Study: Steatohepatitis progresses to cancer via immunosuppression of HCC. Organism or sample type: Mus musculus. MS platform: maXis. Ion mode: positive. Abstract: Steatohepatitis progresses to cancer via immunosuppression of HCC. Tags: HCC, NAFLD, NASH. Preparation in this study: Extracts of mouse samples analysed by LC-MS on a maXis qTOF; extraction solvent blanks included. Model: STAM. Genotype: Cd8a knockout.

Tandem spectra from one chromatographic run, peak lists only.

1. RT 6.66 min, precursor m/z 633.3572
peak_list = [(85.028, 0.11), (86.032, 0.05), (121.102, 0.07), (122.027, 0.04), (130.086, 0.04), (157.054, 0.04), (183.116, 0.04), (215.043, 0.04), (247.164, 0.04), (318.304, 0.09), (357.279, 0.18), (358.277, 0.08), (359.277, 0.04), (411.254, 0.04), (413.235, 0.04), (429.200, 0.07), (430.426, 0.03), (437.292, 0.04), (487.267, 0.05), (585.935, 0.04), (586.361, 0.04), (633.360, 1.00)]

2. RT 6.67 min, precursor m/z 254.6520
peak_list = [(82.075, 0.14), (119.082, 0.14), (134.050, 0.17), (137.052, 0.15), (139.017, 0.19), (153.075, 0.20), (160.068, 0.20), (163.072, 0.20), (163.123, 0.17), (171.086, 0.16), (197.115, 0.33), (199.066, 0.14), (203.102, 0.16), (207.130, 0.30), (212.127, 0.17), (216.126, 0.42), (225.134, 1.00), (234.140, 0.92), (243.144, 0.48), (244.137, 0.15), (246.152, 0.14), (253.147, 0.15)]

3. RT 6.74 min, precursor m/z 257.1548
peak_list = [(83.086, 0.06), (91.055, 0.06), (109.101, 0.13), (130.049, 0.08), (135.113, 0.08), (170.080, 0.24), (171.089, 0.18), (177.086, 0.13), (178.095, 0.15), (179.086, 0.07), (184.093, 0.07), (197.105, 0.12), (198.104, 0.07), (207.120, 0.06), (216.128, 0.14), (217.078, 0.07), (225.136, 1.00), (226.137, 0.11), (234.140, 0.81), (243.146, 0.20), (246.148, 0.17), (255.150, 0.09)]

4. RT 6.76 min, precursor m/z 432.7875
peak_list = [(109.102, 0.05), (135.117, 0.10), (147.118, 0.06), (161.134, 0.07), (167.106, 0.06), (215.183, 0.05), (357.279, 1.00), (358.285, 0.18), (395.228, 0.29), (396.227, 0.06), (403.270, 0.18), (403.775, 0.10), (412.274, 0.74), (412.775, 0.25), (413.237, 0.51), (414.236, 0.08), (415.239, 0.08), (421.282, 0.50), (421.784, 0.36), (422.281, 0.11), (431.186, 0.06), (431.248, 0.62)]

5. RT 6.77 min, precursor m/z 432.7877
peak_list = [(135.117, 0.06), (215.182, 0.09), (247.170, 0.06), (357.281, 0.92), (358.284, 0.29), (394.264, 0.09), (395.225, 0.23), (403.270, 0.41), (403.768, 0.12), (412.276, 1.00), (412.777, 0.54), (413.238, 0.75), (414.236, 0.13), (414.276, 0.06), (414.320, 0.09), (415.243, 0.06), (421.279, 0.69), (421.784, 0.34), (422.283, 0.12), (430.293, 0.05), (431.247, 0.80), (432.782, 0.06)]

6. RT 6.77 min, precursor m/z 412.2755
peak_list = [(119.086, 0.10), (135.117, 0.04), (145.100, 0.04), (161.134, 0.08), (163.152, 0.06), (167.107, 0.04), (175.116, 0.05), (175.153, 0.04), (177.166, 0.06), (201.168, 0.08), (211.147, 0.04), (221.152, 0.04), (229.196, 0.05), (261.181, 0.06), (275.201, 0.04), (339.262, 0.07), (357.279, 1.00), (358.283, 0.28), (375.294, 0.08), (376.291, 0.05), (410.327, 0.13), (412.277, 0.10)]

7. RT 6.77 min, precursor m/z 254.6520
peak_list = [(93.070, 0.31), (95.089, 0.30), (123.119, 0.13), (125.050, 0.13), (129.090, 0.14), (137.058, 0.15), (159.072, 0.14), (164.076, 0.21), (168.086, 0.18), (170.078, 0.15), (173.136, 0.16), (190.095, 0.35), (191.104, 0.25), (198.113, 0.25), (201.062, 0.15), (210.119, 0.15), (215.119, 0.21), (216.128, 0.42), (221.221, 0.14), (225.134, 1.00), (234.139, 0.90), (243.139, 0.14)]

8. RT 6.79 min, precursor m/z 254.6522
peak_list = [(107.083, 0.13), (109.099, 0.14), (149.101, 0.09), (149.132, 0.12), (158.876, 0.08), (170.079, 0.09), (175.150, 0.08), (179.081, 0.13), (184.094, 0.08), (193.149, 0.08), (194.230, 0.08), (197.104, 0.23), (203.064, 0.11), (207.124, 0.16), (211.118, 0.07), (216.130, 0.18), (225.109, 0.08), (225.134, 1.00), (234.140, 0.54), (243.144, 0.12), (246.157, 0.08), (247.110, 0.12)]

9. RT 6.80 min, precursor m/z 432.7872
peak_list = [(163.148, 0.05), (175.154, 0.05), (275.199, 0.05), (339.271, 0.06), (357.280, 0.88), (358.280, 0.20), (394.263, 0.09), (395.226, 0.10), (396.230, 0.07), (403.268, 0.39), (403.772, 0.25), (404.277, 0.09), (412.274, 0.99), (412.483, 0.05), (412.777, 0.52), (413.237, 0.45), (413.279, 0.16), (414.243, 0.07), (421.278, 1.00), (421.780, 0.43), (422.281, 0.15), (431.248, 0.68)]

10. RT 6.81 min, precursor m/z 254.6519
peak_list = [(93.069, 0.12), (95.084, 0.12), (97.099, 0.10), (119.086, 0.09), (161.131, 0.14), (176.074, 0.08), (177.086, 0.12), (178.093, 0.12), (184.090, 0.11), (186.112, 0.11), (187.100, 0.08), (198.118, 0.14), (201.175, 0.08), (216.132, 0.29), (224.965, 0.08), (225.052, 0.08), (225.135, 0.80), (233.134, 0.09), (234.139, 1.00), (243.146, 0.13), (246.135, 0.12), (253.113, 0.09)]

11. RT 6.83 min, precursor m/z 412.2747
peak_list = [(119.086, 0.17), (133.099, 0.05), (135.120, 0.05), (149.138, 0.06), (161.136, 0.04), (173.130, 0.04), (175.148, 0.04), (189.167, 0.04), (215.180, 0.10), (243.212, 0.05), (339.267, 0.08), (357.280, 1.00), (358.284, 0.14), (375.285, 0.05), (395.225, 0.11), (395.292, 0.08), (397.309, 0.13), (402.262, 0.05), (403.265, 0.11), (410.298, 0.04), (410.331, 0.06), (412.279, 0.09)]

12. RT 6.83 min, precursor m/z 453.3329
peak_list = [(151.115, 0.06), (161.133, 0.05), (215.184, 0.11), (217.191, 0.05), (243.216, 0.06), (247.170, 0.06), (311.263, 0.17), (339.271, 0.13), (357.278, 1.00), (358.281, 0.21), (359.291, 0.07), (375.291, 0.17), (412.274, 0.11), (415.284, 0.54), (421.284, 0.09), (422.288, 0.05), (431.260, 0.13), (433.299, 0.10), (449.259, 0.17), (450.256, 0.06), (451.319, 0.06), (453.332, 0.05)]

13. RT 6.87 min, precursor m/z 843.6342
peak_list = [(159.118, 0.07), (175.150, 0.06), (311.259, 0.17), (312.266, 0.07), (357.280, 0.22), (358.279, 0.09), (395.296, 0.25), (397.310, 1.00), (398.314, 0.34), (413.304, 0.27), (414.308, 0.09), (415.321, 0.86), (416.326, 0.24), (429.203, 0.09), (433.330, 0.06), (447.268, 0.06), (449.269, 0.07), (452.275, 0.54), (453.281, 0.06), (825.626, 0.08), (840.501, 0.06), (843.633, 0.18)]

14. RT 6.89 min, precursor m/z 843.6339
peak_list = [(215.178, 0.08), (282.283, 0.08), (300.287, 0.09), (357.281, 0.26), (358.282, 0.11), (395.294, 0.22), (396.295, 0.15), (397.310, 0.90), (398.314, 0.23), (411.192, 0.08), (413.305, 0.28), (414.302, 0.09), (415.320, 1.00), (416.322, 0.21), (430.207, 0.08), (448.246, 0.10), (449.269, 0.09), (452.275, 0.29), (453.282, 0.08), (825.625, 0.08), (826.634, 0.08), (843.635, 0.35)]

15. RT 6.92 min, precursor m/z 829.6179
peak_list = [(155.010, 0.04), (299.259, 0.38), (300.262, 0.10), (357.279, 0.50), (358.283, 0.11), (375.291, 0.07), (379.225, 0.04), (383.297, 0.09), (401.306, 0.07), (416.321, 0.05), (419.318, 0.14), (422.269, 0.06), (423.277, 0.04), (434.331, 0.08), (437.193, 0.21), (438.196, 0.05), (440.277, 1.00), (441.282, 0.20), (630.427, 0.04), (631.909, 0.04), (632.403, 0.05), (829.618, 0.05)]

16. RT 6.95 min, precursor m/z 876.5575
peak_list = [(106.052, 0.09), (155.010, 0.05), (173.021, 0.11), (279.234, 0.05), (284.162, 0.06), (299.260, 0.70), (300.260, 0.19), (312.263, 0.05), (313.276, 0.09), (379.226, 0.11), (419.312, 0.05), (466.225, 0.05), (466.271, 0.07), (481.312, 0.06), (482.347, 0.07), (483.318, 0.07), (483.353, 0.05), (484.266, 1.00), (485.267, 0.23), (486.250, 0.09), (487.309, 0.07), (489.284, 0.07)]

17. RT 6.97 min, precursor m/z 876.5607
peak_list = [(155.011, 0.08), (177.124, 0.10), (279.231, 0.11), (282.283, 0.09), (297.131, 0.07), (299.258, 1.00), (300.264, 0.15), (312.255, 0.12), (313.265, 0.10), (335.189, 0.08), (357.281, 0.14), (358.279, 0.14), (379.227, 0.21), (431.321, 0.11), (466.266, 0.10), (483.283, 0.16), (484.265, 0.79), (484.349, 0.08), (485.266, 0.24), (487.264, 0.10), (488.310, 0.15), (489.314, 0.12)]

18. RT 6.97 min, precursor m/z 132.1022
peak_list = [(86.096, 1.00), (87.099, 0.09), (109.031, 0.11), (132.104, 0.54)]

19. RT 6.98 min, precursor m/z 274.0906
peak_list = [(79.016, 0.13), (156.065, 0.14), (163.071, 0.15), (166.067, 0.11), (183.060, 0.10), (195.071, 0.17), (196.068, 0.10), (200.053, 0.18), (201.993, 0.12), (220.087, 0.10), (225.131, 0.15), (228.047, 1.00), (229.049, 0.33), (230.045, 0.20), (232.181, 0.12), (234.140, 0.12), (252.148, 0.12), (254.287, 0.29), (263.146, 0.13), (263.167, 0.10), (272.303, 0.18), (274.092, 0.35)]

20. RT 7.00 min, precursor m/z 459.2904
peak_list = [(85.030, 0.17), (116.016, 0.24), (121.103, 0.17), (137.133, 0.15), (162.022, 0.20), (163.153, 0.19), (265.160, 0.18), (357.280, 0.18), (416.287, 0.21), (419.208, 0.15), (421.284, 0.15), (429.192, 0.16), (431.250, 0.23), (441.273, 0.15), (442.257, 0.17), (442.284, 0.15), (442.333, 0.27), (443.314, 0.16), (456.323, 0.15), (457.255, 0.25), (457.345, 0.26), (459.284, 1.00)]

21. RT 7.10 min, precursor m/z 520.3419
peak_list = [(104.888, 0.08), (106.053, 0.10), (121.101, 0.20), (133.103, 0.15), (177.123, 0.11), (184.074, 1.00), (209.147, 0.11), (263.238, 0.14), (284.292, 0.11), (287.749, 0.08), (337.273, 0.20), (375.263, 0.08), (464.306, 0.08), (476.809, 0.08), (499.304, 0.12), (501.317, 0.20), (503.336, 0.11), (517.241, 0.10), (517.345, 0.65), (517.863, 0.08), (518.356, 0.38), (520.335, 0.61)]

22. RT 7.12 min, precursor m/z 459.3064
peak_list = [(84.081, 0.08), (135.116, 0.06), (136.079, 0.06), (147.115, 0.05), (149.101, 0.07), (151.074, 0.11), (151.115, 0.06), (171.121, 0.07), (225.162, 0.06), (263.245, 0.11), (303.232, 0.06), (357.259, 0.06), (383.996, 0.05), (398.298, 0.06), (441.299, 0.06), (442.344, 0.06), (443.146, 0.05), (443.353, 0.07), (456.304, 0.05), (457.251, 0.11), (457.345, 0.14), (459.309, 1.00)]

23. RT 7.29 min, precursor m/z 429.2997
peak_list = [(97.101, 0.19), (120.081, 0.18), (129.057, 0.13), (153.125, 0.12), (173.098, 0.20), (183.116, 0.27), (195.116, 0.29), (197.133, 0.16), (248.137, 0.12), (347.121, 0.13), (354.246, 0.13), (355.272, 0.16), (359.210, 0.13), (363.235, 0.12), (365.277, 0.14), (395.300, 0.14), (410.331, 0.13), (411.292, 0.18), (412.283, 0.18), (426.395, 0.13), (427.170, 0.13), (429.298, 1.00)]

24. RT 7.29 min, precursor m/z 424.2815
peak_list = [(85.030, 0.16), (104.055, 0.13), (110.072, 0.22), (137.132, 0.17), (142.945, 0.12), (151.075, 0.13), (158.031, 0.10), (167.109, 0.18), (187.150, 0.15), (225.166, 0.15), (252.271, 0.81), (270.255, 0.16), (270.279, 0.20), (351.249, 0.14), (387.305, 0.13), (391.293, 0.13), (397.230, 0.12), (407.275, 0.28), (409.167, 0.11), (409.306, 0.11), (422.329, 1.00), (424.277, 0.92)]

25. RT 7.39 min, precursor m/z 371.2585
peak_list = [(105.069, 0.04), (127.081, 0.03), (135.087, 0.04), (135.116, 0.07), (147.114, 0.06), (149.132, 0.05), (155.065, 0.04), (161.098, 0.11), (164.122, 0.03), (173.135, 0.03), (175.113, 0.09), (175.150, 0.03), (177.129, 0.06), (217.164, 0.04), (235.170, 0.29), (251.187, 0.04), (271.207, 0.03), (354.261, 0.03), (354.305, 0.03), (355.254, 0.06), (369.660, 0.04), (371.261, 1.00)]

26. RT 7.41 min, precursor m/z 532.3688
peak_list = [(81.072, 0.06), (130.062, 0.04), (147.117, 0.04), (159.123, 0.04), (200.151, 0.04), (201.068, 0.11), (248.082, 0.05), (258.034, 0.05), (260.114, 0.09), (268.269, 0.04), (279.236, 0.06), (313.312, 0.04), (354.710, 0.04), (511.332, 0.05), (512.317, 0.05), (515.369, 0.05), (516.296, 0.04), (529.309, 0.09), (529.351, 0.14), (529.436, 0.04), (530.335, 0.05), (532.367, 1.00)]

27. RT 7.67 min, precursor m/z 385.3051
peak_list = [(79.054, 0.45), (86.025, 0.39), (113.043, 0.49), (126.020, 0.40), (130.085, 0.43), (134.871, 0.65), (135.118, 0.37), (137.097, 0.65), (148.006, 0.43), (153.069, 0.48), (159.118, 0.60), (173.130, 0.48), (252.221, 0.41), (266.139, 0.43), (275.981, 0.41), (338.298, 0.43), (342.176, 0.37), (367.266, 1.00), (368.277, 0.47), (383.216, 0.44), (383.350, 0.84), (385.305, 0.65)]

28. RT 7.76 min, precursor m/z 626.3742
peak_list = [(122.061, 0.08), (155.015, 0.07), (162.113, 0.70), (165.092, 0.09), (188.092, 0.13), (221.149, 0.09), (243.021, 0.13), (252.996, 0.07), (286.069, 0.74), (292.271, 0.08), (292.302, 0.29), (293.303, 0.08), (439.243, 0.07), (534.316, 0.19), (534.350, 0.11), (542.317, 0.14), (547.331, 0.07), (590.329, 0.08), (623.258, 0.08), (623.436, 0.09), (624.428, 0.12), (626.371, 1.00)]

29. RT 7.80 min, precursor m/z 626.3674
peak_list = [(155.010, 0.16), (162.114, 0.52), (188.085, 0.15), (243.023, 0.24), (278.227, 0.17), (286.069, 1.00), (292.300, 0.26), (299.259, 0.17), (310.317, 0.17), (318.175, 0.26), (327.292, 0.15), (337.213, 0.18), (439.225, 0.17), (451.330, 0.16), (534.315, 0.28), (567.298, 0.17), (623.038, 0.16), (623.297, 0.30), (623.929, 0.21), (624.366, 0.16), (624.410, 0.20), (626.372, 0.77)]

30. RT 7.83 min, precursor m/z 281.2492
peak_list = [(97.105, 0.43), (148.118, 0.31), (153.126, 0.27), (172.950, 0.29), (173.013, 0.36), (175.150, 0.28), (184.074, 0.60), (185.099, 0.33), (198.216, 0.23), (228.982, 0.30), (245.225, 1.00), (246.993, 0.33), (248.141, 0.24), (251.153, 0.33), (258.135, 0.28), (259.168, 0.46), (263.242, 0.42), (263.313, 0.27), (266.282, 0.31), (268.161, 0.23), (271.129, 0.62), (278.166, 0.24)]

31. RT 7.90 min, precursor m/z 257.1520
peak_list = [(81.070, 0.02), (83.082, 0.03), (95.086, 0.07), (99.986, 0.03), (117.072, 0.03), (119.087, 0.03), (120.061, 0.02), (143.057, 0.03), (147.080, 0.02), (154.943, 0.03), (184.079, 0.02), (185.017, 0.03), (209.125, 0.02), (229.081, 0.04), (233.047, 0.03), (238.244, 0.04), (239.100, 0.04), (244.140, 0.04), (245.141, 0.03), (254.156, 0.03), (255.203, 0.03), (257.153, 1.00)]

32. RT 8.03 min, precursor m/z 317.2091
peak_list = [(75.043, 0.07), (103.050, 0.08), (115.081, 0.09), (128.058, 0.08), (149.060, 0.13), (151.100, 0.09), (187.028, 0.08), (223.123, 0.06), (250.164, 0.06), (263.230, 0.06), (264.119, 0.08), (264.269, 0.06), (271.105, 0.07), (285.301, 0.06), (286.144, 0.06), (293.144, 0.06), (302.079, 0.06), (306.136, 0.14), (308.998, 0.09), (311.144, 0.08), (315.306, 0.07), (317.212, 1.00)]

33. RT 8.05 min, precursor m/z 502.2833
peak_list = [(124.040, 0.04), (345.141, 0.03), (397.240, 0.10), (415.257, 0.28), (416.257, 0.10), (433.263, 0.47), (434.266, 0.16), (435.285, 0.04), (451.271, 1.00), (452.274, 0.22), (453.305, 0.04), (461.274, 0.05), (462.260, 0.04), (469.285, 0.05), (479.270, 0.46), (480.264, 0.08), (481.275, 0.04), (498.298, 0.04), (499.306, 0.10), (499.381, 0.10), (500.299, 0.05), (500.411, 0.08)]

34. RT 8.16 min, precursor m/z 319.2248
peak_list = [(116.105, 0.04), (132.095, 0.05), (137.130, 0.03), (147.037, 0.06), (149.059, 0.03), (157.087, 0.03), (159.107, 0.04), (170.061, 0.04), (177.101, 0.04), (218.000, 0.04), (227.022, 0.05), (227.175, 0.04), (244.955, 0.03), (247.109, 0.05), (257.280, 0.05), (265.170, 0.03), (275.160, 0.04), (290.181, 0.04), (292.254, 0.03), (295.924, 0.06), (317.209, 0.19), (319.223, 1.00)]

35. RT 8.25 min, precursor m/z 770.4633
peak_list = [(126.020, 0.19), (145.062, 0.27), (171.118, 0.18), (277.216, 0.18), (355.099, 0.16), (357.280, 0.19), (390.269, 0.24), (403.365, 0.18), (415.260, 0.16), (445.367, 0.25), (459.346, 0.19), (461.358, 0.22), (520.389, 0.24), (623.404, 0.80), (624.402, 0.32), (641.434, 0.20), (752.445, 0.52), (753.454, 0.35), (766.534, 0.23), (767.520, 0.26), (768.600, 0.19), (770.459, 1.00)]

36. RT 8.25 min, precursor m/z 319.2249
peak_list = [(109.064, 0.07), (112.019, 0.06), (112.989, 0.05), (147.037, 0.07), (166.983, 0.04), (172.093, 0.07), (175.149, 0.06), (184.049, 0.07), (193.172, 0.05), (207.120, 0.05), (250.084, 0.05), (256.258, 0.05), (260.103, 0.05), (271.118, 0.07), (279.157, 0.10), (287.183, 0.06), (294.206, 0.06), (303.235, 0.10), (308.244, 0.05), (317.175, 0.05), (317.209, 0.06), (319.223, 1.00)]

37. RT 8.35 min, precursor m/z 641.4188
peak_list = [(125.059, 0.06), (137.060, 0.22), (145.061, 0.22), (157.032, 0.06), (167.072, 0.09), (169.091, 0.06), (178.092, 0.06), (179.071, 0.08), (253.092, 0.05), (309.094, 0.08), (433.345, 0.06), (445.371, 0.08), (461.357, 0.08), (477.338, 0.06), (520.378, 0.07), (623.407, 1.00), (624.411, 0.37), (625.415, 0.11), (626.409, 0.06), (638.494, 0.05), (639.416, 0.10), (641.419, 0.16)]

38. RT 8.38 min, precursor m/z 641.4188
peak_list = [(123.082, 0.05), (125.062, 0.04), (137.059, 0.07), (139.072, 0.07), (145.063, 0.32), (214.130, 0.05), (289.291, 0.04), (309.091, 0.07), (445.369, 0.09), (446.369, 0.06), (477.341, 0.05), (520.387, 0.05), (605.377, 0.06), (605.413, 0.07), (623.407, 1.00), (624.406, 0.28), (625.422, 0.11), (638.521, 0.05), (639.403, 0.13), (639.457, 0.05), (639.529, 0.05), (641.411, 0.20)]

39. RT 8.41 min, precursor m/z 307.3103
peak_list = [(95.085, 0.02), (115.056, 0.02), (121.104, 0.03), (126.091, 0.04), (126.135, 0.04), (128.108, 0.02), (135.129, 0.05), (161.101, 0.04), (167.045, 0.03), (185.154, 0.02), (223.115, 0.02), (243.064, 0.04), (253.105, 0.02), (267.131, 0.03), (269.975, 0.02), (282.205, 0.02), (288.139, 0.02), (297.152, 0.04), (301.168, 0.07), (305.236, 0.02), (305.291, 0.08), (307.312, 1.00)]

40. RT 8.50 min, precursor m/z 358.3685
peak_list = [(95.080, 0.03), (103.131, 0.03), (109.103, 0.04), (125.084, 0.03), (132.076, 0.03), (145.108, 0.03), (149.131, 0.06), (203.146, 0.03), (227.061, 0.03), (247.168, 0.03), (265.253, 0.06), (270.297, 0.03), (275.213, 0.03), (304.038, 0.03), (312.237, 0.04), (315.124, 0.03), (340.364, 0.07), (347.697, 0.03), (356.057, 0.03), (356.281, 0.03), (356.703, 0.03), (358.370, 1.00)]

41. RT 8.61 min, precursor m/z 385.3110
peak_list = [(109.066, 0.36), (119.083, 0.61), (123.080, 0.42), (135.119, 1.00), (147.119, 0.79), (159.116, 0.50), (161.136, 0.64), (173.134, 0.39), (175.145, 0.42), (184.070, 0.39), (185.137, 0.38), (189.163, 0.36), (215.177, 0.69), (243.173, 0.64), (255.215, 0.36), (303.190, 0.39), (321.262, 0.60), (323.255, 0.75), (368.259, 0.36), (375.249, 0.36), (383.264, 0.46), (383.332, 0.36)]

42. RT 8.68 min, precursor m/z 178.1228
peak_list = [(119.050, 0.22), (178.123, 1.00)]

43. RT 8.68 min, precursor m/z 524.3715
peak_list = [(90.057, 0.09), (95.082, 0.16), (105.110, 0.15), (129.058, 0.09), (151.155, 0.08), (155.009, 0.15), (184.073, 0.73), (203.107, 0.08), (341.306, 0.21), (353.305, 0.57), (354.301, 0.22), (377.222, 0.11), (387.211, 0.10), (387.267, 0.09), (440.865, 0.09), (506.355, 0.12), (521.280, 0.09), (521.337, 0.13), (522.301, 0.14), (522.343, 0.14), (522.370, 0.10), (524.365, 1.00)]

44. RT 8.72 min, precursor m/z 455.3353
peak_list = [(97.103, 0.08), (131.086, 0.12), (133.098, 0.09), (159.121, 0.08), (161.098, 0.08), (209.191, 0.09), (249.137, 0.09), (275.177, 0.11), (279.214, 0.08), (281.154, 0.11), (318.224, 0.21), (362.748, 0.08), (377.988, 0.10), (380.262, 0.10), (412.184, 0.13), (433.779, 0.10), (439.339, 0.09), (440.349, 0.08), (453.294, 1.00), (453.390, 0.13), (453.799, 0.47), (455.336, 0.99)]

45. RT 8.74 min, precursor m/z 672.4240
peak_list = [(122.061, 0.17), (133.101, 0.12), (152.073, 0.09), (215.182, 0.09), (220.004, 0.12), (220.039, 1.00), (221.043, 0.14), (227.176, 0.11), (268.061, 0.54), (286.067, 0.29), (304.081, 0.68), (321.242, 0.20), (355.262, 0.08), (370.363, 0.09), (371.170, 0.11), (378.239, 0.11), (389.265, 0.09), (636.402, 0.14), (638.433, 0.08), (654.422, 0.09), (663.486, 0.10), (672.421, 0.78)]

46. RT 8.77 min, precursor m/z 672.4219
peak_list = [(151.149, 0.06), (188.099, 0.07), (220.037, 1.00), (250.051, 0.06), (268.018, 0.05), (268.062, 0.20), (277.199, 0.06), (286.069, 0.26), (304.079, 0.35), (305.082, 0.11), (321.175, 0.06), (323.237, 0.06), (326.270, 0.06), (369.350, 0.22), (370.372, 0.07), (522.236, 0.06), (555.246, 0.05), (561.829, 0.09), (605.408, 0.06), (669.379, 0.07), (670.434, 0.06), (672.429, 0.44)]

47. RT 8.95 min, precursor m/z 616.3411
peak_list = [(83.081, 0.04), (138.134, 0.04), (152.059, 0.04), (176.089, 0.04), (222.092, 0.04), (260.213, 0.05), (297.094, 0.08), (321.234, 0.06), (323.238, 0.05), (329.256, 0.04), (334.232, 0.04), (362.718, 0.06), (577.446, 0.05), (582.351, 0.04), (598.351, 0.06), (602.880, 0.04), (611.417, 0.04), (613.404, 0.08), (613.456, 0.07), (614.388, 0.07), (614.453, 0.09), (616.339, 1.00)]

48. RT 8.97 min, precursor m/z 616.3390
peak_list = [(168.148, 0.08), (182.067, 0.12), (203.051, 0.06), (203.180, 0.07), (222.031, 0.08), (228.139, 0.07), (321.236, 0.11), (341.166, 0.07), (397.342, 0.08), (423.739, 0.09), (462.286, 0.06), (467.347, 0.08), (518.341, 0.07), (551.347, 0.07), (561.240, 0.06), (579.451, 0.07), (613.396, 0.09), (613.434, 0.28), (614.373, 0.12), (614.431, 0.16), (614.505, 0.12), (616.343, 1.00)]

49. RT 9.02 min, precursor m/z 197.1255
peak_list = [(81.069, 0.09), (83.089, 0.09), (124.987, 0.07), (135.052, 0.12), (135.108, 0.04), (139.004, 0.07), (149.011, 0.08), (165.105, 0.14), (165.158, 0.06), (174.100, 0.11), (181.024, 0.09), (181.058, 0.14), (182.787, 0.09), (183.085, 0.10), (183.118, 0.54), (185.047, 0.22), (192.120, 1.00), (192.200, 0.04), (194.850, 0.09), (195.047, 0.17)]

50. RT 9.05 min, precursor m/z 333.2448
peak_list = [(176.005, 0.09), (181.052, 0.07), (213.090, 0.08), (231.098, 0.07), (245.106, 0.07), (255.128, 0.10), (259.121, 0.22), (259.182, 0.08), (273.135, 0.10), (283.196, 0.18), (292.216, 0.12), (292.722, 0.08), (301.224, 0.51), (301.724, 0.21), (307.231, 0.07), (310.227, 1.00), (310.730, 0.65), (311.194, 0.09), (311.234, 0.10), (317.196, 0.07), (323.232, 0.10), (329.202, 0.21)]

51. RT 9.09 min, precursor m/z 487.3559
peak_list = [(83.088, 0.04), (197.056, 0.03), (197.081, 0.04), (205.156, 0.03), (234.084, 0.08), (236.083, 0.03), (254.198, 0.03), (339.309, 0.04), (341.107, 0.03), (350.248, 0.04), (356.237, 0.03), (379.296, 0.05), (433.209, 0.03), (455.356, 0.04), (467.308, 0.04), (469.310, 0.04), (470.333, 0.04), (471.334, 0.04), (484.318, 0.07), (484.400, 0.04), (485.324, 0.78), (487.357, 1.00)]

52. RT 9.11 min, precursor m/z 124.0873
peak_list = [(123.053, 0.12), (123.091, 0.22), (124.040, 0.14), (124.088, 1.00)]

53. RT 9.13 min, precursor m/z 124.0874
peak_list = [(81.070, 0.07), (124.088, 1.00)]

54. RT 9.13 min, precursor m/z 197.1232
peak_list = [(85.099, 0.08), (97.103, 0.11), (131.010, 0.11), (131.076, 0.10), (136.053, 0.12), (146.081, 0.13), (149.014, 0.19), (152.089, 0.11), (171.034, 0.09), (175.027, 0.08), (183.117, 0.24), (192.097, 0.08), (192.121, 1.00), (193.122, 0.17), (195.126, 0.15)]

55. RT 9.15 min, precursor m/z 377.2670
peak_list = [(91.057, 0.73), (120.082, 0.50), (147.118, 0.48), (173.131, 0.50), (183.118, 0.55), (195.868, 0.43), (203.190, 0.52), (207.082, 0.62), (223.208, 0.58), (233.094, 0.55), (235.169, 0.65), (237.126, 0.60), (271.208, 0.50), (287.235, 0.55), (313.175, 0.43), (315.315, 0.65), (334.239, 0.45), (342.747, 0.53), (374.763, 0.52), (375.279, 1.00), (375.343, 0.60), (375.717, 0.68)]

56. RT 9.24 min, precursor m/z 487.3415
peak_list = [(95.088, 0.07), (97.068, 0.05), (139.039, 0.06), (153.045, 0.05), (163.074, 0.09), (167.069, 0.05), (197.082, 0.14), (215.178, 0.05), (234.088, 0.09), (369.348, 0.06), (379.282, 0.07), (449.358, 0.06), (466.348, 0.05), (469.309, 0.07), (470.325, 0.05), (484.341, 0.06), (484.366, 0.06), (484.427, 0.07), (485.241, 0.06), (485.323, 0.58), (485.432, 0.06), (487.338, 1.00)]

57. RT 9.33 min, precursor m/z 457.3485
peak_list = [(85.026, 0.04), (95.088, 0.04), (115.036, 0.06), (117.054, 0.05), (120.091, 0.05), (135.082, 0.07), (161.131, 0.04), (172.077, 0.05), (203.069, 0.04), (203.159, 0.04), (208.115, 0.04), (211.100, 0.04), (215.118, 0.04), (245.149, 0.04), (299.157, 0.04), (313.191, 0.05), (319.200, 0.04), (454.388, 0.09), (455.246, 0.07), (455.322, 0.05), (455.378, 0.06), (457.351, 1.00)]

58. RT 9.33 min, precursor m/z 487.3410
peak_list = [(95.084, 0.11), (123.079, 0.10), (171.105, 0.06), (197.134, 0.08), (219.100, 0.05), (263.117, 0.09), (263.166, 0.05), (273.155, 0.05), (298.228, 0.06), (301.205, 0.05), (306.215, 0.05), (330.772, 0.06), (351.211, 0.05), (373.285, 0.09), (401.301, 0.06), (419.331, 0.06), (478.343, 0.06), (483.037, 0.07), (484.413, 1.00), (485.325, 0.61), (485.420, 0.44), (487.339, 0.75)]

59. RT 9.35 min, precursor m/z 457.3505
peak_list = [(95.086, 0.05), (111.871, 0.07), (144.075, 0.06), (152.073, 0.05), (157.101, 0.05), (162.072, 0.05), (166.091, 0.05), (175.074, 0.07), (177.204, 0.05), (237.113, 0.06), (243.209, 0.06), (288.689, 0.05), (320.199, 0.05), (353.241, 0.06), (365.299, 0.06), (430.069, 0.05), (441.293, 0.07), (448.342, 0.06), (455.256, 0.06), (455.323, 0.13), (455.391, 0.11), (457.351, 1.00)]

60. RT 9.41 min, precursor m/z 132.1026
peak_list = [(86.097, 1.00), (86.120, 0.09), (100.988, 0.07), (112.020, 0.05), (132.106, 0.69)]
